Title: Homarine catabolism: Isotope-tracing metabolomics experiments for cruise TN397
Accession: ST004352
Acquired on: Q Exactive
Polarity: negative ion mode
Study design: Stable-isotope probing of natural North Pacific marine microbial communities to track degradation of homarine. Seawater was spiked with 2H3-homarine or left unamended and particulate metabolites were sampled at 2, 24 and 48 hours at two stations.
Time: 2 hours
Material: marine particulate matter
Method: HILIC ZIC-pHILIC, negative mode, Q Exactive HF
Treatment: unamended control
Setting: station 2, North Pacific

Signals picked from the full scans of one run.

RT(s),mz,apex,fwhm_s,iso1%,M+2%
524,115.003,4.0e4,8,-,-
525,116.928,1.3e5,22,-,-
525,129.030,4.1e4,16,-,-
526,180.052,4.2e5,12,-,-
526,242.078,6.5e4,13,-,-
526,107.049,4.0e4,14,-,-
527,284.268,5.8e4,25,-,-
527,302.007,4.6e4,14,-,-
528,300.009,5.3e4,13,-,-
528,79.956,4.5e4,28,-,-
530,126.030,4.7e4,16,-,-
530,61.027,9.2e4,8,-,-
530,101.035,6.0e4,29,-,-
531,76.987,3.1e5,7,-,-
531,177.078,1.6e5,8,-,-
531,98.035,9.3e4,8,-,-
531,160.051,9.1e4,10,-,-
531,96.008,8.2e4,52,-,-
531,148.062,7.7e4,9,-,-
531,123.067,5.9e4,27,-,-
531,119.035,4.7e4,9,-,-
531,93.020,3.9e4,12,-,-
532,122.035,3.3e5,13,-,-
532,163.062,3.0e5,13,-,-
532,107.024,2.4e5,32,-,-
532,108.019,2.3e5,10,-,-
532,69.008,1.7e5,8,-,-
532,84.019,1.6e5,7,-,-
532,149.046,1.5e5,7,-,-
532,161.046,1.1e5,13,-,-
532,214.081,1.0e5,18,-,-
532,104.024,9.9e4,7,-,-
532,160.097,8.7e4,13,-,-
532,210.078,5.8e4,26,-,-
532,201.078,5.3e4,26,-,-
532,204.089,4.8e4,47,-,-
532,174.067,4.5e4,22,-,-
532,112.039,4.3e4,26,-,-
533,61.002,1.8e5,4,-,-
533,162.078,1.0e5,6,-,-
533,137.046,9.0e4,14,-,-
533,94.040,7.8e4,25,-,-
533,164.082,7.5e4,12,-,-
533,156.056,6.6e4,10,-,-
533,79.029,6.2e4,20,-,-
533,100.003,5.6e4,29,-,-
533,188.057,4.9e4,6,-,-
533,178.062,4.8e4,7,-,-
533,158.072,3.8e4,10,-,-
534,61.017,4.4e5,5,-,-
534,135.970,6.5e4,61,-,-
534,167.836,5.6e4,22,-,-
534,157.011,3.8e4,5,-,-
535,178.036,1.0e5,21,-,-
535,216.089,7.6e4,13,-,-
535,164.046,4.7e4,18,-,-
535,284.268,4.2e4,20,-,-
536,190.073,7.6e4,29,-,-
538,101.023,1.0e5,22,-,-
539,61.006,5.3e4,15,-,-
540,134.864,4.7e4,31,-,-
541,152.002,5.8e4,54,-,-
541,133.015,4.7e4,7,-,-
541,140.071,3.8e4,11,-,-
541,109.051,5.6e4,17,-,-
541,176.057,4.2e4,9,-,-
542,193.073,5.4e4,25,-,-
542,151.051,4.8e4,9,-,-
543,61.001,3.1e5,5,-,-
543,175.061,1.9e5,25,-,-
543,132.953,1.3e5,28,-,-
543,270.112,7.3e4,15,-,-
543,326.007,5.0e4,12,-,-
543,324.009,4.6e4,12,-,-
543,95.060,4.4e4,6,-,-
543,150.055,3.8e4,13,-,-
544,130.956,3.0e5,35,-,-
545,170.996,7.0e4,34,-,-
545,169.833,6.9e4,26,-,-
545,242.104,4.2e4,9,-,-
546,136.891,2.1e5,62,-,-
546,165.077,6.2e4,28,-,-
546,78.966,4.2e4,23,-,-
546,174.025,4.2e4,7,-,-
546,187.098,4.0e4,15,-,-
547,122.035,2.5e5,5,-,-
547,152.046,8.6e4,14,-,-
547,140.046,8.5e4,14,-,-
547,256.060,7.1e4,28,-,-
548,166.062,7.3e4,17,-,-
548,112.039,4.7e4,14,-,-
548,156.056,4.6e4,31,-,-
548,126.030,4.1e4,14,-,-
549,157.907,2.1e5,22,-,-
549,335.017,8.0e4,12,-,-
549,146.054,4.3e4,18,-,-
549,211.931,3.9e4,13,-,-
550,210.931,3.7e5,35,-,-
550,198.078,9.5e4,19,-,-
550,135.894,8.2e4,34,-,-
550,184.927,4.5e4,10,-,-
550,280.060,3.9e4,16,-,-
551,182.930,9.7e4,17,-,-
551,333.019,7.8e4,8,-,-
551,208.110,6.4e4,9,-,-
551,151.062,5.2e4,29,-,-
551,110.024,5.0e4,37,-,-
551,74.961,4.9e4,26,-,-
551,132.899,4.7e4,27,-,-
551,117.045,4.3e4,27,-,-
552,167.013,1.3e5,42,-,-
552,74.993,9.8e4,6,-,-
552,423.151,4.7e4,10,-,-
552,258.099,1.2e5,10,-,-
552,209.934,9.1e4,26,-,-
552,269.055,4.5e4,11,-,-
553,253.093,1.3e5,12,-,-
553,132.867,8.0e4,47,-,-
554,155.910,2.8e5,22,-,-
554,412.148,1.5e5,11,-,-
554,61.037,5.9e4,7,-,-
554,61.036,5.6e4,18,-,-
555,74.993,1.0e5,15,-,-
555,136.877,6.3e4,32,-,-
555,61.027,5.5e4,20,-,-
555,159.905,5.3e4,28,-,-
555,93.045,5.2e4,34,-,-
556,122.035,2.3e5,14,-,-
556,96.921,5.3e4,10,-,-
557,155.011,6.0e4,9,-,-
558,211.931,4.4e4,26,-,-
559,259.936,7.9e4,26,-,-
559,138.874,6.6e4,30,-,-
559,332.916,5.4e4,17,-,-
559,61.005,4.9e4,6,-,-
559,258.921,4.2e4,13,-,-
559,171.138,3.8e4,12,-,-
560,330.919,1.1e5,24,-,-
560,312.909,5.7e4,34,-,-
560,185.949,4.7e4,29,-,-
561,61.027,6.7e4,23,-,-
562,108.936,5.4e4,16,-,-
562,117.091,4.1e4,32,-,-
563,259.130,7.1e4,23,-,-
563,79.956,4.1e4,43,-,-
564,154.017,2.3e5,31,-,-
564,108.901,4.1e4,18,-,-
564,117.019,7.1e4,7,-,-
564,183.951,6.2e4,18,-,-
564,155.035,4.8e4,10,-,-
564,143.045,4.7e4,5,-,-
565,61.017,3.1e5,5,-,-
565,61.003,6.4e4,24,-,-
565,186.043,5.7e4,17,-,-
566,109.051,4.6e4,7,-,-
566,151.051,4.0e4,20,-,-
567,93.008,2.3e5,15,-,-
567,143.035,4.8e4,19,-,-
567,210.078,4.8e4,24,-,-
567,203.093,4.5e4,11,-,-
568,133.051,4.3e5,13,-,-
568,122.035,4.3e5,11,-,-
568,134.035,3.5e5,15,-,-
568,130.040,3.5e5,15,-,-
568,66.009,3.3e5,10,-,-
568,159.067,2.6e5,15,-,-
568,82.029,2.4e5,24,-,-
568,175.062,2.0e5,13,-,-
568,84.019,1.5e5,10,-,-
568,149.046,1.5e5,11,-,-
568,177.078,1.4e5,11,-,-
568,144.056,1.4e5,14,-,-
568,172.062,1.3e5,6,-,-
568,125.035,1.3e5,15,-,-
568,135.067,1.2e5,6,-,-
568,160.062,1.2e5,9,-,-
568,173.082,1.1e5,14,-,-
568,202.073,1.1e5,5,-,-
568,96.959,1.0e5,12,-,-
568,108.056,9.6e4,9,-,-
568,179.057,9.3e4,7,-,-
568,120.019,8.9e4,15,-,-
568,161.083,8.5e4,22,-,-
568,123.019,8.0e4,15,-,-
568,200.094,7.2e4,10,-,-
568,174.078,7.1e4,10,-,-
568,184.062,7.1e4,11,-,-
568,137.046,7.1e4,12,-,-
568,225.089,7.1e4,10,-,-
568,140.046,7.1e4,12,-,-
568,190.073,7.0e4,12,-,-
568,164.046,6.8e4,11,-,-
568,166.062,6.7e4,10,-,-
568,228.089,6.6e4,7,-,-
568,201.078,6.6e4,16,-,-
568,185.083,6.3e4,10,-,-
568,183.067,6.1e4,5,-,-
568,148.062,6.0e4,14,-,-
568,158.046,5.5e4,10,-,-
568,191.093,5.5e4,22,-,-
